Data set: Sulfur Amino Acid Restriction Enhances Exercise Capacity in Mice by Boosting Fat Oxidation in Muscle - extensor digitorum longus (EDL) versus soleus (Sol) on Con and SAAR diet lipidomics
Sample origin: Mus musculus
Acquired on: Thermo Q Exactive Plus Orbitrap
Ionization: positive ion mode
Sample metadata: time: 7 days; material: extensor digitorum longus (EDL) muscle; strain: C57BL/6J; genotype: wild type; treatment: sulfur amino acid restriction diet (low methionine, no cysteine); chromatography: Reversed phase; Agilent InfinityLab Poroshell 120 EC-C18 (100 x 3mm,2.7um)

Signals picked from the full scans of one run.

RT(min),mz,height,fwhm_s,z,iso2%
14.85,820.584,1.2e6,10,1,-
14.85,465.466,5.6e5,24,1,-
14.85,606.509,2.8e5,12,-,-
14.85,482.493,2.5e5,26,-,-
14.85,679.375,2.3e5,15,-,-
14.88,495.404,1.3e6,10,1,-
14.88,556.493,5.9e5,12,1,-
14.88,396.419,2.9e5,11,-,-
14.88,563.576,2.0e5,12,-,-
14.88,778.566,2.0e5,12,-,-
14.90,909.669,1.5e6,12,1,16
14.90,865.642,6.6e5,11,1,-
14.90,580.603,4.8e5,11,1,-
14.90,893.674,2.3e5,11,1,46
14.90,449.398,2.2e5,10,-,-
14.92,934.734,9.8e5,18,1,-
14.92,546.524,8.2e5,14,1,-
14.92,879.658,5.2e5,14,1,-
14.92,793.276,4.9e5,10,1,-
14.92,706.495,4.0e5,10,1,-
14.92,891.658,3.6e5,14,-,-
14.92,830.510,2.7e5,17,1,-
14.95,564.535,1.7e6,14,1,8
14.95,439.251,9.6e5,8,1,-
14.95,694.496,9.0e5,12,1,11
14.95,624.417,8.4e5,11,1,-
14.95,680.480,7.7e5,12,1,-
14.95,708.511,5.6e5,11,1,-
14.95,791.844,5.1e5,11,-,-
14.95,639.375,4.3e5,10,1,-
14.95,651.510,3.2e5,14,1,-
14.95,467.409,2.7e5,11,-,-
14.95,792.838,2.6e5,11,1,-
14.95,341.305,2.0e5,12,-,-
14.97,625.576,1.0e6,11,1,-
14.97,858.598,7.1e5,24,-,-
14.97,475.378,5.9e5,11,1,-
14.97,676.528,4.2e5,11,1,-
14.97,724.507,3.5e5,11,1,-
14.97,748.593,3.3e5,8,-,-
14.97,627.534,3.0e5,11,1,-
14.97,793.257,2.6e5,8,-,-
14.97,918.739,2.3e5,17,-,-
14.97,696.687,2.1e5,11,-,-
14.99,545.456,3.9e5,10,1,-
14.99,730.655,2.9e5,51,1,-
14.99,265.252,2.4e5,51,-,-
15.02,666.600,3.2e5,51,-,-
15.02,547.399,2.8e5,11,-,-
15.02,868.585,2.3e5,11,1,-
15.02,447.347,2.1e5,49,-,-
15.02,778.575,2.0e5,7,1,-
15.04,540.462,1.5e6,8,1,-
15.04,674.289,6.0e5,11,1,-
15.04,584.561,5.9e5,11,1,-
15.04,732.554,4.6e5,14,1,-
15.04,797.624,3.6e5,8,-,-
15.04,738.544,2.9e5,13,1,-
15.04,596.525,2.5e5,8,-,-
15.04,680.525,2.4e5,11,1,-
15.04,822.599,2.2e5,15,1,-
15.06,772.630,1.2e6,10,1,12
15.06,784.584,9.5e5,13,1,-
15.06,790.537,8.8e5,15,1,-
15.06,751.412,5.6e5,11,1,-
15.06,802.597,5.0e5,10,1,-
15.06,282.279,3.7e5,15,-,-
15.06,610.541,2.9e5,11,-,-
15.06,754.619,2.5e5,10,1,-
15.06,550.218,2.4e5,10,-,-
15.08,960.750,1.4e6,15,1,-
15.08,630.510,1.2e6,10,1,-
15.08,636.640,1.1e6,11,1,-
15.08,534.525,7.4e5,8,1,-
15.08,610.624,6.6e5,10,1,-
15.08,559.517,5.3e5,11,1,29
15.08,582.593,4.5e5,8,1,-
15.08,910.734,3.7e5,15,1,-
15.11,552.535,1.5e6,8,1,-
15.11,624.640,1.1e6,11,1,-
15.11,418.258,9.8e5,49,-,-
15.11,532.411,8.2e5,49,-,-
15.11,647.459,8.0e5,10,1,-
15.11,479.409,5.2e5,8,1,-
15.11,638.656,4.2e5,11,1,-
15.11,870.597,3.3e5,10,1,-
15.11,840.587,2.6e5,11,1,-
15.11,587.465,2.2e5,14,-,-
15.11,840.551,2.1e5,11,1,-
15.13,824.616,1.6e6,11,1,14
15.13,816.552,1.3e6,8,1,-
15.13,632.525,1.0e6,10,1,-
15.13,724.525,9.4e5,10,1,-
15.13,791.344,8.0e5,11,1,-
15.13,510.394,5.3e5,10,1,-
15.13,796.299,4.4e5,11,-,-
15.13,413.266,4.2e5,38,1,-
15.13,561.451,3.1e5,14,-,-
15.13,491.392,3.1e5,36,-,-
15.13,512.301,2.8e5,45,-,-
15.15,794.604,8.0e5,15,-,-
15.15,764.559,7.8e5,10,1,-
15.15,770.606,6.7e5,17,1,-
15.15,743.677,5.9e5,38,-,-
15.15,859.601,4.0e5,24,-,-
15.18,664.589,5.8e5,11,-,-
15.18,585.449,4.7e5,10,1,-
15.18,436.342,3.1e5,36,-,-
15.18,587.338,3.1e5,7,-,-
15.18,645.520,3.0e5,8,-,-
15.18,613.272,2.6e5,47,-,-
15.18,621.520,2.4e5,8,-,-
15.18,860.745,2.1e5,31,-,-
15.20,662.572,1.8e6,10,1,-
15.20,659.478,1.4e6,8,1,-
15.20,580.494,7.3e5,10,1,-
15.20,748.684,3.0e5,32,-,-
15.20,427.393,2.7e5,11,-,-
15.20,826.572,2.4e5,11,-,-
15.20,360.323,2.2e5,33,-,-
15.22,746.677,1.9e6,35,-,-
15.22,862.632,1.9e6,14,1,-
15.22,730.682,1.1e6,35,-,-
15.22,761.654,5.6e5,11,1,-
15.22,445.367,4.9e5,10,1,-
15.22,686.213,4.6e5,11,-,-
15.22,744.681,2.6e5,33,-,-
15.22,592.602,2.4e5,10,1,-
15.22,652.660,2.2e5,10,-,-
15.22,764.762,2.2e5,32,1,-
15.22,944.755,2.1e5,21,1,-
15.25,720.554,9.4e5,10,1,-
15.25,702.236,4.4e5,11,1,65
15.25,773.625,3.3e5,13,-,-
15.25,844.585,3.2e5,10,1,-
15.25,688.210,2.6e5,13,-,-
15.27,828.551,6.8e5,15,1,-
15.27,796.621,6.6e5,13,-,-
15.27,833.650,5.9e5,10,1,-
15.27,692.692,4.6e5,13,1,-
15.27,718.617,3.3e5,53,-,-
15.27,495.404,3.2e5,8,-,-
15.27,536.467,2.8e5,8,-,-
15.29,490.389,1.0e6,36,-,-
15.29,704.628,8.3e5,72,-,-
15.29,756.635,6.7e5,10,1,-
15.29,805.679,2.6e5,10,1,-
15.29,510.524,2.4e5,29,-,-
15.32,779.568,1.7e6,7,-,-
15.32,851.635,4.2e5,11,-,-
15.32,603.607,3.8e5,10,1,-
15.32,617.431,3.2e5,8,-,-
15.32,559.426,2.9e5,10,-,-
15.32,251.164,2.3e5,40,-,-
15.32,814.514,2.1e5,11,1,-
15.34,478.316,8.3e5,49,1,-
15.34,717.614,7.5e5,57,-,-
15.34,797.687,7.4e5,26,1,-
15.34,731.685,6.1e5,35,-,-
15.34,436.269,5.7e5,50,1,-
15.34,613.480,5.6e5,11,1,-
15.34,893.674,5.4e5,10,1,-
15.34,790.703,5.2e5,35,1,-
15.34,690.603,4.8e5,10,1,-
15.34,484.269,3.9e5,46,-,-
15.34,466.258,3.4e5,42,-,-
15.34,311.258,3.2e5,13,-,-
15.34,573.488,3.0e5,11,-,-
15.34,860.614,3.0e5,8,1,-
15.34,863.662,2.7e5,10,-,-
15.34,493.498,2.3e5,29,-,-
15.34,849.648,2.1e5,8,-,-
15.36,818.734,1.5e6,29,1,18
15.36,646.577,1.1e6,10,1,-
15.36,647.423,9.4e5,10,1,-
15.36,831.695,9.0e5,10,1,-
15.36,620.561,7.7e5,11,1,-
15.36,634.577,6.8e5,11,1,-
15.36,734.527,6.4e5,10,1,-
15.36,754.740,5.9e5,35,1,-
15.36,592.530,4.9e5,11,1,-
15.36,756.697,3.6e5,35,-,-
15.36,405.372,3.5e5,10,-,-
15.36,569.454,3.5e5,10,-,-
15.36,576.535,2.9e5,7,-,-
15.36,591.498,2.7e5,13,-,-
15.36,920.755,2.6e5,19,-,-
15.36,781.693,2.4e5,32,1,-
15.36,358.310,2.3e5,7,-,-
15.36,570.458,2.3e5,22,-,-
15.36,783.775,2.3e5,25,-,-
15.39,622.650,1.4e6,10,1,-
15.39,730.541,1.3e6,8,1,-
15.39,783.672,6.8e5,32,1,-
15.39,605.623,5.9e5,10,1,-
15.39,822.637,5.6e5,10,1,-
15.39,621.629,5.1e5,13,-,-
15.39,760.693,4.1e5,32,1,-
15.39,720.511,3.5e5,8,1,-
15.39,359.204,3.4e5,45,-,-
15.39,824.661,3.2e5,10,1,-
15.39,820.522,3.2e5,14,1,-
15.39,748.543,3.0e5,8,1,-
15.39,692.729,2.9e5,11,1,-
15.39,419.262,2.6e5,49,-,-
15.39,725.397,2.5e5,40,-,-
15.39,526.316,2.4e5,40,-,-
15.39,704.727,2.2e5,8,-,-
15.41,799.668,1.8e6,18,1,13
15.41,339.345,1.4e6,40,-,-
15.41,744.698,6.4e5,33,1,-
15.41,708.577,3.9e5,22,1,-
15.41,767.678,2.8e5,31,1,-
15.41,766.777,2.3e5,29,-,-
15.41,688.340,2.2e5,7,-,-
15.41,678.713,2.2e5,11,1,-
15.41,826.633,2.1e5,7,-,-
15.43,759.672,1.8e6,32,1,11
15.43,802.575,9.1e5,13,1,-
15.43,768.756,8.2e5,32,1,17
15.43,760.720,4.2e5,31,1,-
15.43,258.279,4.1e5,35,-,-
15.43,782.772,4.1e5,28,-,-
15.43,941.705,3.2e5,18,1,-
15.43,738.745,3.2e5,33,1,-
15.43,679.449,3.1e5,10,-,-
15.43,569.396,2.7e5,8,-,-
15.43,846.729,2.6e5,17,-,-
15.43,525.467,2.5e5,15,-,-
15.46,786.745,1.3e6,29,1,14
15.46,458.363,1.1e6,10,1,-
15.46,747.681,9.9e5,33,-,-
15.46,288.289,4.7e5,46,-,-
15.46,529.462,3.8e5,10,-,-
15.46,766.554,3.4e5,10,-,-
15.46,777.718,3.1e5,32,1,-
15.46,479.393,3.0e5,21,-,-
15.46,658.293,2.5e5,8,-,-
15.46,594.619,2.3e5,15,1,-
15.46,683.350,2.2e5,8,-,-
15.48,565.437,1.7e6,10,1,-
15.48,264.268,1.2e6,11,1,-
15.48,313.273,1.0e6,11,1,-
15.48,464.373,8.8e5,31,1,-
15.48,667.673,8.0e5,8,1,-
15.48,285.242,7.4e5,10,-,-
15.48,714.557,7.0e5,8,1,95
15.48,530.530,4.9e5,10,1,-
15.48,706.540,4.7e5,11,1,-
15.48,700.542,4.5e5,7,-,-
15.48,624.604,4.3e5,8,-,-
15.48,563.228,4.0e5,11,1,-
15.48,604.497,3.5e5,21,-,-
15.48,740.266,3.5e5,8,1,-
15.48,652.541,3.2e5,7,1,-
15.48,541.483,3.0e5,8,-,-
15.48,739.704,2.8e5,29,-,-
15.48,611.608,2.2e5,6,-,-
15.48,531.441,2.1e5,7,-,-
15.48,711.659,2.1e5,6,-,-
15.48,757.702,2.0e5,33,-,-
15.50,780.756,6.3e5,32,1,-
15.50,655.635,4.4e5,8,1,-
15.50,640.588,4.3e5,10,-,-
15.50,496.509,3.0e5,13,-,-
15.50,662.619,2.3e5,7,-,-
15.50,486.394,2.3e5,7,-,-
15.50,734.614,2.2e5,8,-,-
15.50,697.644,2.1e5,14,-,-
15.50,691.651,2.0e5,8,-,-
15.53,658.625,1.3e6,8,1,-
15.53,523.472,1.2e6,11,1,-
15.53,478.389,9.4e5,25,-,-
15.53,746.606,6.8e5,10,1,-
15.53,714.687,6.7e5,8,1,-
15.53,967.721,6.5e5,13,1,-
15.53,874.311,4.8e5,10,1,-
15.53,618.513,4.8e5,19,-,-
15.53,752.761,4.6e5,31,-,-
15.53,463.378,2.7e5,7,-,-
15.53,686.655,2.1e5,7,-,-
15.55,358.201,1.4e6,46,-,-
15.55,641.598,1.2e6,8,1,-
15.55,728.703,1.1e6,7,1,12
15.55,479.482,6.1e5,13,1,-
15.55,740.704,4.8e5,8,1,-
15.55,742.719,4.8e5,8,1,-
15.55,432.347,4.1e5,7,-,-
15.55,687.495,2.6e5,8,1,-
15.57,800.556,1.8e6,10,1,-
15.57,658.541,6.5e5,11,1,-
15.57,697.366,5.1e5,39,-,-
15.57,501.322,4.8e5,10,-,-
15.57,596.525,2.6e5,11,-,-
15.57,617.514,2.5e5,6,-,-
15.60,748.622,9.7e5,10,1,-
15.60,665.596,7.5e5,42,-,-
15.60,729.650,6.6e5,57,-,-
15.60,639.496,5.6e5,6,-,-
15.60,818.567,5.4e5,11,-,-
15.60,946.771,4.0e5,13,1,-
15.60,822.538,2.3e5,7,-,-
15.60,395.225,2.2e5,36,-,-
15.62,802.631,1.8e6,8,1,14
15.62,532.439,1.7e6,7,1,-
15.62,515.413,1.2e6,6,-,-
15.62,772.584,1.0e6,11,1,-
15.62,808.665,8.8e5,8,1,-
15.62,850.610,5.8e5,6,-,-
15.62,840.647,5.5e5,13,1,-
15.62,864.647,4.8e5,13,1,-
15.62,732.555,4.5e5,8,-,-
15.62,791.556,4.3e5,19,-,-
15.62,806.620,4.1e5,21,-,-
15.62,589.480,3.6e5,6,-,-
15.62,772.619,2.8e5,13,-,-
15.64,836.593,1.1e6,19,1,-
15.64,804.568,1.1e6,21,-,-
15.64,850.674,7.6e5,17,-,-
15.64,740.555,7.1e5,17,-,-
15.64,749.907,6.9e5,15,-,-
15.64,892.694,6.2e5,7,-,-
15.64,794.584,5.3e5,14,-,-
15.64,648.425,4.9e5,6,-,-
15.64,283.175,2.1e5,45,-,-
15.67,608.376,8.2e5,14,1,-
15.67,679.908,5.6e5,13,1,-
15.67,789.531,5.1e5,18,1,-
15.67,647.419,4.4e5,13,-,-
15.67,681.042,4.3e5,13,-,-
15.67,767.555,3.9e5,15,-,-
15.67,665.093,3.8e5,14,-,-
15.67,763.893,3.8e5,15,-,-
15.69,749.537,7.3e5,21,-,-
15.69,701.409,6.0e5,17,-,-
15.69,787.516,5.3e5,17,-,-
15.69,679.915,4.6e5,11,1,-
15.71,499.260,1.6e6,11,1,-
15.71,387.135,1.6e6,10,1,-
15.71,443.198,1.5e6,11,1,-
15.71,555.323,1.4e6,11,1,-
15.71,790.572,1.2e6,15,1,-
15.71,707.604,1.2e6,10,1,-
15.71,363.171,1.0e6,11,1,-
15.71,801.533,8.7e5,13,1,-
15.71,496.242,6.5e5,10,-,-
15.71,611.385,6.4e5,7,-,-
15.71,749.896,6.0e5,15,-,-
15.71,633.400,5.9e5,11,-,-
15.71,663.652,4.5e5,11,-,-
15.71,765.247,4.0e5,18,-,-
15.71,661.821,3.1e5,13,-,-
15.73,747.514,1.7e6,15,-,-
15.73,704.558,1.6e6,10,1,-
15.73,779.557,1.4e6,15,-,-
15.73,687.440,1.4e6,17,-,-
15.73,809.649,1.2e6,13,1,-
15.73,768.586,8.3e5,18,-,-
15.73,800.536,7.5e5,15,-,-
15.73,552.304,7.5e5,14,1,-
15.73,805.572,6.0e5,18,-,-
15.73,774.635,5.5e5,14,1,-
15.73,817.563,5.4e5,18,-,-
15.73,681.048,5.3e5,13,-,-
15.73,311.104,5.2e5,10,-,-
15.73,786.520,4.0e5,14,-,-
15.73,752.219,3.9e5,18,-,-
15.73,755.575,3.8e5,14,-,-
15.73,309.067,3.3e5,8,-,-
15.76,846.599,1.4e6,11,1,-
15.76,663.914,1.0e6,15,-,-
15.76,738.522,8.6e5,11,1,-
15.76,549.487,6.3e5,15,-,-
15.76,761.500,5.1e5,8,-,-
15.76,808.583,5.1e5,25,-,-
15.76,497.238,3.8e5,14,-,-
15.76,788.520,3.5e5,15,-,-
15.78,794.547,1.9e6,17,1,-
15.78,793.608,1.5e6,21,1,-
15.78,694.494,9.1e5,17,1,-
15.78,790.553,7.4e5,18,-,-
15.78,784.580,7.0e5,17,-,-
15.78,939.848,6.0e5,11,-,-
15.78,818.584,4.7e5,18,-,-
15.78,871.648,3.6e5,13,-,-
15.78,750.901,3.6e5,14,-,-
15.78,938.764,3.2e5,7,-,-
15.78,735.523,3.1e5,11,-,-
15.80,782.649,1.4e6,11,1,-
15.80,523.436,8.7e5,8,1,-
15.80,751.217,5.8e5,18,-,-
15.80,920.725,4.3e5,22,1,-
15.80,641.598,3.9e5,31,-,-
15.80,776.537,3.6e5,7,-,-
15.80,735.905,3.5e5,17,-,-
15.80,737.182,3.5e5,18,-,-
15.80,702.412,3.0e5,17,-,-
15.80,864.626,2.9e5,17,-,-
15.80,823.603,2.7e5,8,-,-
15.80,836.543,2.7e5,42,-,-
